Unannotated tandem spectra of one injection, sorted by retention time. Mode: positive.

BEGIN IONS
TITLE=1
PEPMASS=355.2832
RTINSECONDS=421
76.881 17
77.004 16
87.044 22
101.045 9
112.971 24
131.069 18
135.124 20
155.981 13
188.175 22
190.133 14
201.143 14
214.953 10
219.925 15
263.238 22
294.962 10
295.255 15
297.219 15
311.041 13
314.155 18
324.320 18
326.177 20
327.820 11
333.314 12
335.299 7
338.330 21
339.333 10
350.308 13
355.283 100
END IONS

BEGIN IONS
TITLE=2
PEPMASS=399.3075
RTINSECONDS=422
109.067 9
151.150 9
200.036 8
225.105 7
227.090 9
255.058 7
263.083 3
264.135 2
282.214 9
337.271 8
337.910 3
343.222 8
352.167 3
355.255 8
359.434 5
360.237 4
367.133 7
390.936 5
394.964 2
397.338 5
399.309 100
END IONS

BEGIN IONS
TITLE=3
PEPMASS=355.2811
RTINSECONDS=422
93.067 9
115.090 9
117.074 11
191.019 8
245.226 13
252.133 8
263.090 9
273.272 14
275.142 12
277.926 9
279.253 13
288.916 9
292.876 9
300.129 8
304.263 11
311.178 9
313.289 6
314.271 7
319.168 6
325.915 7
331.300 7
333.663 13
338.338 6
338.374 9
343.038 9
349.857 12
353.359 11
355.284 100
END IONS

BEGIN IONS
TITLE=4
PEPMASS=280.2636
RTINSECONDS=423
107.085 100
115.079 93
125.127 57
149.028 99
179.180 62
185.139 54
218.118 54
226.043 65
233.136 66
235.202 55
236.123 45
END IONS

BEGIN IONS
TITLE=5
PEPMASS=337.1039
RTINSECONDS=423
123.114 20
126.134 22
134.997 19
155.113 18
189.049 35
198.207 30
205.765 3
210.182 22
229.210 29
236.934 19
244.210 21
273.184 15
277.104 22
279.276 22
292.193 15
293.209 20
303.306 20
320.309 25
337.106 100
END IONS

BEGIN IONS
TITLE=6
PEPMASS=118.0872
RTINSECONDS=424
118.086 100
118.160 3
END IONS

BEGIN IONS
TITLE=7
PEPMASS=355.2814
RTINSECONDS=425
115.085 13
147.965 10
150.099 8
155.108 15
155.976 11
162.136 8
166.994 10
209.152 14
215.145 9
245.224 11
259.020 12
263.247 15
264.245 10
281.086 11
289.250 8
331.302 18
332.309 8
334.196 13
335.750 17
337.227 9
338.341 11
339.388 8
340.356 15
340.387 12
343.171 15
349.304 10
353.354 11
355.285 100
END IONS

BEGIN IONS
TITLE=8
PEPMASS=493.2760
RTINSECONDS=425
89.074 11
123.118 9
135.121 7
139.076 7
167.102 6
180.999 7
190.171 8
200.081 10
207.207 5
210.110 8
217.188 7
231.135 7
231.945 7
250.192 8
295.040 6
312.178 7
342.284 5
348.175 8
367.217 7
377.268 8
413.321 100
414.327 36
415.331 7
417.276 8
425.130 7
460.287 5
491.287 7
493.279 16
END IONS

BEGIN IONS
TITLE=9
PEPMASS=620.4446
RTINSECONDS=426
113.100 16
125.100 12
141.088 15
149.097 16
167.104 15
199.146 13
200.194 15
214.112 14
246.227 14
257.161 16
267.116 15
271.166 14
283.156 13
295.153 13
342.843 16
348.171 14
349.173 16
350.925 14
365.227 15
377.891 13
437.341 13
471.352 17
479.292 14
509.227 13
525.847 15
579.286 14
617.440 15
620.443 100
END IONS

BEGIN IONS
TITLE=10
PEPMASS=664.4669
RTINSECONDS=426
111.080 21
117.073 19
151.113 16
161.132 20
167.076 16
229.077 20
235.132 18
241.191 16
243.000 16
253.211 22
287.161 16
291.207 18
316.216 24
367.194 19
374.236 20
385.194 16
413.318 18
422.351 19
435.269 21
451.307 16
454.344 20
468.362 20
473.318 17
488.383 17
521.344 17
551.671 22
661.467 16
664.467 100
END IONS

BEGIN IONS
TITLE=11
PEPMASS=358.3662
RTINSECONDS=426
120.955 16
125.127 11
127.071 11
153.134 11
163.084 14
167.104 12
185.144 14
207.173 11
213.129 13
227.195 10
229.077 15
246.193 16
249.221 14
259.151 15
296.325 11
310.352 32
323.186 17
326.216 20
338.337 12
339.346 13
340.354 47
341.367 14
343.214 11
343.671 14
351.104 13
355.749 13
356.284 29
358.369 100
END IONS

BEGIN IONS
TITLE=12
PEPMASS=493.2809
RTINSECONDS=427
89.059 12
131.069 15
134.104 14
146.044 13
157.078 13
189.090 13
199.112 15
231.140 14
233.069 12
249.149 12
251.199 15
287.107 13
294.282 16
299.936 11
337.103 11
391.344 11
393.373 11
404.114 12
413.322 100
414.325 28
415.329 21
416.939 11
420.331 12
435.422 16
461.294 11
491.331 14
491.366 11
493.286 21
END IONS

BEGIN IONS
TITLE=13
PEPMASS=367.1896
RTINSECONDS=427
97.101 11
111.046 11
142.943 12
181.053 3
209.183 7
273.279 8
279.236 13
305.213 7
324.323 9
326.658 12
326.698 7
343.211 4
347.300 10
348.316 7
351.294 8
359.727 8
365.265 10
367.190 100
END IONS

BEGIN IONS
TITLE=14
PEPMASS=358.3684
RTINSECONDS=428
97.070 11
111.115 12
125.129 14
146.976 12
163.074 11
175.105 13
207.147 10
211.065 13
214.173 12
277.144 12
281.293 12
298.269 11
310.345 20
322.343 10
322.797 14
323.351 11
324.202 10
326.903 12
340.051 11
340.357 54
341.174 11
341.310 8
341.356 22
341.412 16
349.203 10
356.288 19
356.350 8
358.365 100
END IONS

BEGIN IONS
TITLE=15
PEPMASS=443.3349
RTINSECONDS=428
107.087 11
127.067 9
131.089 13
136.922 13
157.133 17
184.072 10
217.193 12
223.061 10
227.138 11
239.185 9
299.262 9
307.154 10
341.321 11
342.247 10
343.248 9
364.357 10
380.202 11
380.244 10
397.191 13
408.321 9
417.199 11
419.162 11
424.372 9
425.338 12
427.313 10
438.855 14
441.228 10
443.336 100
END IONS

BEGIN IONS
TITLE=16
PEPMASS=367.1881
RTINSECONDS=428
114.053 21
131.080 62
142.897 30
142.938 49
160.953 10
181.944 16
231.213 27
233.094 32
252.739 3
275.198 23
275.280 27
280.007 27
281.263 24
282.869 17
285.150 25
305.165 23
324.336 31
351.182 24
351.275 21
351.335 20
365.131 21
365.185 16
365.345 19
367.192 100
END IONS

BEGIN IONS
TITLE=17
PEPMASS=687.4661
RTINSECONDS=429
117.090 49
121.043 45
159.112 54
169.107 48
177.118 67
208.144 55
212.118 52
223.156 54
227.126 100
255.144 56
255.233 46
282.996 46
287.144 63
296.059 61
319.033 52
345.214 52
367.190 73
371.239 47
372.101 46
442.218 49
605.421 69
641.403 47
651.421 64
655.455 47
661.715 46
671.405 61
684.494 50
685.410 78
END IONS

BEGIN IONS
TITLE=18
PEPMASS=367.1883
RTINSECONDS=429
92.061 31
131.080 26
142.939 23
144.932 38
156.983 14
165.088 25
177.108 25
182.060 35
185.076 22
187.053 21
226.156 21
245.068 33
248.115 34
259.087 10
263.073 22
323.251 28
324.016 38
327.104 36
327.191 30
336.198 31
337.307 24
349.196 26
350.348 35
355.678 35
365.135 47
365.204 18
365.275 34
367.191 100
END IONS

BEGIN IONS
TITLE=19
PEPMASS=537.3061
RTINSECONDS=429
115.990 12
133.084 11
149.090 8
171.109 11
189.166 8
190.015 7
203.186 9
207.136 13
259.001 9
259.170 11
283.166 11
291.245 11
302.154 8
333.209 9
379.280 10
397.199 9
407.314 9
421.245 13
436.373 9
455.307 10
457.352 100
458.350 26
459.353 17
473.245 12
481.270 8
496.979 8
500.388 11
535.362 18
END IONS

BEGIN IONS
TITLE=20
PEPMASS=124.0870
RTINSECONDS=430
123.081 40
123.114 31
123.863 40
124.086 100
END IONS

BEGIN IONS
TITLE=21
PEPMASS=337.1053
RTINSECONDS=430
90.981 29
135.124 26
181.160 22
279.127 24
287.158 12
288.092 36
295.211 31
295.229 42
308.176 16
313.141 18
321.138 43
335.244 28
337.105 100
END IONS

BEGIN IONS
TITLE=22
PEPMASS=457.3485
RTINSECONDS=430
96.089 84
103.061 54
104.068 80
109.096 74
111.115 70
135.121 57
138.138 61
177.113 64
195.102 54
203.183 68
225.162 72
227.177 92
233.194 79
261.165 57
301.182 63
309.178 76
313.194 68
314.187 68
317.216 100
396.340 67
413.338 64
422.331 82
436.177 53
442.356 88
455.247 54
455.315 75
455.345 57
455.374 71
END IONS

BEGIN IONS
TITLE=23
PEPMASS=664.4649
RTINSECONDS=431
121.102 22
159.085 22
187.113 26
189.133 26
202.167 23
205.197 24
278.254 26
278.784 22
279.171 20
285.103 33
319.260 23
351.279 27
375.183 24
388.103 24
423.361 21
433.325 21
467.326 26
474.361 24
475.326 21
535.956 21
537.351 23
596.056 23
604.311 24
619.026 22
644.463 21
661.327 21
662.436 26
664.470 100
END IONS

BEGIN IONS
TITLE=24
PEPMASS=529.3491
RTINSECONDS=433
89.061 83
93.079 76
109.102 59
119.085 55
125.096 62
133.091 79
143.102 57
189.166 55
191.181 73
195.135 56
198.196 58
238.964 58
247.139 60
256.174 68
261.155 59
273.220 64
279.223 57
316.294 60
328.213 56
384.879 69
452.336 90
452.393 65
509.407 58
509.825 73
513.291 74
526.438 74
527.426 100
529.354 81
END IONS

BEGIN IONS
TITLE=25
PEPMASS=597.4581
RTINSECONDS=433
89.063 75
123.081 76
133.088 100
139.081 86
187.078 69
189.041 73
208.090 71
209.155 61
252.181 62
255.235 69
298.187 69
311.223 73
328.350 76
372.144 81
387.254 89
394.324 71
398.218 73
417.171 81
427.774 70
435.252 66
449.413 81
453.286 69
475.349 73
509.318 69
518.335 81
524.271 75
563.430 79
595.427 92
END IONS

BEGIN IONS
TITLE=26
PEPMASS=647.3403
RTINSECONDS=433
173.133 3
184.104 4
221.073 4
265.096 5
283.090 4
287.235 4
295.211 4
316.195 4
323.115 4
383.231 4
439.336 4
443.366 4
454.238 4
454.421 4
463.227 3
479.811 5
483.379 4
518.275 4
520.772 4
523.316 4
527.284 4
527.390 11
528.392 6
565.820 5
567.401 4
585.408 5
645.389 5
647.340 100
END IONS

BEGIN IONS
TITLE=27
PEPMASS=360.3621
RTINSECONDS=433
91.056 5
92.061 8
93.073 4
159.946 8
191.206 6
222.115 6
229.954 6
245.072 4
251.055 4
265.160 6
268.296 24
269.309 17
279.216 5
280.137 8
290.896 3
303.185 8
323.354 2
341.023 4
343.370 5
347.700 4
350.315 4
357.698 5
358.334 7
360.365 100
END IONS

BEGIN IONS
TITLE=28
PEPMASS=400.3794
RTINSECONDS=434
83.084 7
125.098 24
133.034 20
147.060 21
181.128 22
215.061 25
226.225 14
237.163 25
267.236 22
277.989 22
291.181 18
292.299 15
308.148 19
311.295 76
312.292 22
317.171 21
317.207 21
347.222 28
349.215 19
357.349 12
365.326 13
366.318 18
367.331 18
382.333 10
383.364 9
388.221 17
394.715 10
400.374 100
END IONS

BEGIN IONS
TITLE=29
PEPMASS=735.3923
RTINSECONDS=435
129.076 8
139.114 10
211.132 10
221.114 8
261.158 9
270.218 7
293.257 9
329.200 8
331.180 8
379.315 7
391.314 9
393.353 9
395.205 7
462.264 7
513.322 8
527.247 8
608.365 8
615.444 15
616.454 8
633.461 13
635.461 9
683.440 7
690.130 8
706.425 7
733.452 13
733.490 8
733.591 10
735.391 100
END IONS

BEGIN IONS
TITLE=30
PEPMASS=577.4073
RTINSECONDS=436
85.108 41
95.084 36
103.051 37
147.120 47
167.109 39
171.101 49
204.103 37
207.204 49
219.100 46
219.144 38
239.004 36
243.099 39
253.160 42
263.157 40
275.198 37
284.258 42
324.141 40
373.268 35
384.295 41
397.346 88
397.379 45
398.354 49
399.337 36
447.400 49
466.845 46
493.334 38
526.340 36
575.415 100
END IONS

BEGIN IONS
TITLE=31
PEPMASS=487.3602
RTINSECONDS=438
143.109 23
145.097 24
181.158 21
191.110 20
199.168 23
213.051 26
230.904 25
233.169 23
235.165 28
243.201 23
247.173 24
249.187 24
252.174 22
281.223 25
291.221 23
307.154 25
317.185 24
345.099 25
416.302 21
435.322 20
438.289 25
452.367 21
455.383 21
467.310 20
469.339 22
471.321 24
485.112 27
487.356 100
END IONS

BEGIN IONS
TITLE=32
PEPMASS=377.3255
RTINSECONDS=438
113.136 42
133.089 31
134.088 28
145.102 40
187.048 31
195.018 27
195.125 43
205.015 31
235.071 37
261.084 20
261.113 34
313.032 32
313.225 4
324.675 18
359.298 22
377.331 100
END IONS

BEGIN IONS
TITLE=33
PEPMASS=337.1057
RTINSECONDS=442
90.975 31
149.131 12
214.103 36
220.893 33
261.985 22
282.104 29
283.880 23
296.891 32
321.331 28
322.222 24
335.186 30
337.107 100
END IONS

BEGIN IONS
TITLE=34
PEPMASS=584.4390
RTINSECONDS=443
99.040 59
103.075 70
117.052 88
128.150 79
133.084 63
136.085 56
140.063 62
152.073 74
177.131 70
221.094 69
241.138 56
251.190 63
254.142 84
267.162 63
276.208 58
277.280 100
293.216 78
301.222 69
346.179 59
357.277 88
373.276 81
397.917 64
409.178 77
517.172 75
523.393 73
547.347 59
551.429 71
564.941 59
END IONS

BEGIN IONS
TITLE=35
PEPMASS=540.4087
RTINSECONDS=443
109.113 59
117.088 62
133.096 100
167.143 61
169.195 51
177.113 49
215.151 51
220.152 51
227.174 49
229.177 45
234.182 49
257.251 52
261.101 56
278.161 47
284.889 44
301.281 63
309.224 48
313.264 56
353.208 47
371.281 51
374.806 53
421.310 49
483.117 55
495.397 44
505.371 56
520.418 50
524.385 44
540.415 78
END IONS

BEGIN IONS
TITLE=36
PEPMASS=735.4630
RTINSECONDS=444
102.090 44
121.065 41
133.082 37
149.104 35
189.164 40
192.945 43
193.132 40
193.157 37
238.807 44
290.960 35
349.211 39
355.210 44
381.201 80
405.939 39
432.292 45
483.366 39
493.343 45
513.413 36
565.390 37
575.346 40
667.266 36
669.429 56
678.290 38
692.409 41
701.988 54
719.349 37
733.432 100
735.467 68
END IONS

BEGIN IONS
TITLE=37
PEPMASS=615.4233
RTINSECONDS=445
89.059 22
103.049 22
107.089 24
140.067 24
147.113 29
168.103 25
175.121 30
183.094 22
185.052 23
191.104 31
247.155 24
284.831 28
290.198 25
297.202 25
310.284 23
331.198 28
337.063 29
338.228 29
380.779 25
381.136 23
382.718 22
422.294 24
425.306 23
441.337 33
472.294 25
589.971 27
613.440 25
615.423 100
END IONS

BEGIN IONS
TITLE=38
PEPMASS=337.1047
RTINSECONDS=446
141.090 44
150.933 35
167.027 42
177.025 52
182.132 48
248.880 44
276.760 12
292.896 31
318.930 30
318.979 33
321.277 34
335.266 36
337.101 100
END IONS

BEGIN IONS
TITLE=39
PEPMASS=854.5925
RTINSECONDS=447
107.085 40
133.093 38
183.116 34
219.029 36
225.111 33
252.177 31
282.187 37
283.166 31
324.249 30
337.260 36
369.227 37
437.141 36
443.369 31
469.193 32
483.287 30
489.240 31
501.795 37
597.358 32
617.395 34
624.385 32
653.289 40
777.885 34
810.353 41
822.536 32
850.584 51
852.081 36
852.535 30
854.589 100
END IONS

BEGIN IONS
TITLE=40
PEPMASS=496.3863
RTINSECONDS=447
95.084 91
114.934 93
123.116 78
133.084 67
142.969 94
155.083 74
164.007 93
165.126 75
168.033 78
191.104 74
193.074 84
257.241 67
266.259 99
298.159 100
305.203 72
313.215 62
333.201 100
347.952 91
360.244 97
370.152 81
415.248 83
423.263 68
455.476 81
459.375 74
475.262 68
477.397 68
479.396 65
494.560 77
END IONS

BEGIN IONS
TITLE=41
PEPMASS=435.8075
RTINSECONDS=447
89.059 79
90.066 100
133.091 83
144.072 71
169.045 59
175.092 41
179.113 69
188.107 67
219.212 63
220.217 57
221.150 51
237.191 48
251.234 55
292.267 56
299.974 49
308.218 79
313.215 99
313.341 56
334.196 71
354.319 63
393.263 47
399.327 77
409.351 57
417.328 75
418.275 69
418.336 51
427.223 53
429.218 67
END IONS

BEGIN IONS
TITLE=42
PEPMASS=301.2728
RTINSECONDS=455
93.071 27
108.087 74
125.134 47
135.114 50
153.089 66
177.160 84
223.869 31
236.209 87
237.221 73
255.093 47
256.890 100
267.197 73
270.172 71
278.930 63
283.263 50
END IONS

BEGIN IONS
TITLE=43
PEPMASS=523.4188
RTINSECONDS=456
89.058 28
117.090 28
127.074 26
127.151 31
137.132 29
151.099 39
151.148 29
168.036 23
171.062 30
177.111 58
178.096 32
195.093 27
210.122 33
241.194 22
255.064 28
285.278 27
297.247 23
311.262 28
313.313 26
327.205 36
341.298 26
381.331 30
479.301 25
481.789 33
489.350 22
503.207 23
521.358 26
523.418 100
END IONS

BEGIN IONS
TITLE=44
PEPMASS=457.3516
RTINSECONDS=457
90.975 8
95.090 8
163.150 6
171.116 6
189.161 8
191.181 7
217.156 6
248.127 8
263.038 6
263.160 6
283.247 5
296.247 6
327.291 6
337.292 7
339.325 5
353.204 6
355.251 7
360.252 6
367.700 6
397.306 11
422.367 8
423.348 9
425.322 5
427.354 7
439.353 7
452.426 5
455.323 7
457.349 100
END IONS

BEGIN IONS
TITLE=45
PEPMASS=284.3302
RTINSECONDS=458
111.078 18
141.130 18
203.130 19
216.928 13
249.250 11
267.201 17
284.333 100
END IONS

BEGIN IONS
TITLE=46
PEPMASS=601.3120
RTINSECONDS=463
97.107 17
121.104 13
157.964 12
186.103 12
189.120 15
213.164 12
231.036 13
259.036 16
260.042 17
271.137 12
283.173 14
297.154 12
315.096 20
342.192 16
399.341 12
427.357 29
443.168 12
445.141 11
478.223 13
499.240 16
522.834 12
527.237 34
543.044 13
598.451 12
599.269 14
599.368 21
599.454 19
601.311 100
END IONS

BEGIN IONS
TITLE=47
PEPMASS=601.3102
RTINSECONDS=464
109.098 10
121.100 9
133.089 9
139.158 9
145.109 11
179.067 10
259.031 12
273.141 9
277.217 10
305.196 9
315.092 33
326.160 10
327.213 10
395.328 12
400.359 9
414.346 9
426.180 11
443.192 10
472.178 12
475.029 9
499.243 10
501.260 12
501.297 12
527.238 10
545.242 14
567.387 9
598.466 10
601.311 100
END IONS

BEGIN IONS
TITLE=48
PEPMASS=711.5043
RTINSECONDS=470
89.055 32
113.060 25
131.067 25
133.086 54
144.029 32
148.040 28
163.071 26
166.088 39
175.093 24
203.130 27
289.163 27
298.170 30
306.751 26
322.251 29
333.189 29
334.190 26
366.863 25
375.201 30
479.341 25
567.292 29
650.427 33
678.419 37
690.888 29
705.482 29
705.958 24
707.461 27
709.469 33
711.507 100
END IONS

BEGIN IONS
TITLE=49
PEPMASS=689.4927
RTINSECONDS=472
87.046 24
89.058 27
101.070 26
102.064 26
133.084 55
142.100 28
144.077 30
155.098 24
166.088 26
187.119 29
191.179 26
212.112 30
221.143 31
249.137 24
317.692 26
341.776 26
410.268 29
540.397 25
598.495 30
628.400 27
656.911 26
658.896 25
680.974 34
681.488 38
683.955 41
686.540 54
687.538 28
689.486 100
END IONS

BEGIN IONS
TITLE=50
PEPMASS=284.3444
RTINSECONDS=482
95.102 9
97.079 12
97.118 9
98.120 12
99.101 10
107.106 18
109.121 11
111.101 10
121.123 30
129.111 10
131.156 16
137.157 9
139.140 11
148.066 11
149.159 21
153.153 12
158.164 10
164.175 10
167.175 11
177.189 13
191.212 11
199.203 9
209.226 15
240.113 11
247.287 17
265.308 24
266.296 10
284.343 100
END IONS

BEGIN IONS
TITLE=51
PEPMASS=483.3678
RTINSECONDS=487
95.088 36
125.094 31
131.085 32
147.118 22
161.122 30
177.110 30
183.102 24
185.101 26
193.116 27
205.124 23
208.113 29
211.120 30
225.111 29
287.192 23
302.275 24
307.287 30
364.179 23
373.333 36
376.397 27
381.300 26
427.375 29
435.371 31
436.385 24
450.332 23
480.804 32
481.354 29
481.365 45
483.372 100
END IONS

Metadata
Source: Homo sapiens
Acquired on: maXis
Method: C18 reverse phase, ESI positive, maXis
Material: skin swab
Clinical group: healthy
Extract: ethanol-water (1:1)
Dataset: Metabolites of psoriasis vs healthy skin Pilot study
Repository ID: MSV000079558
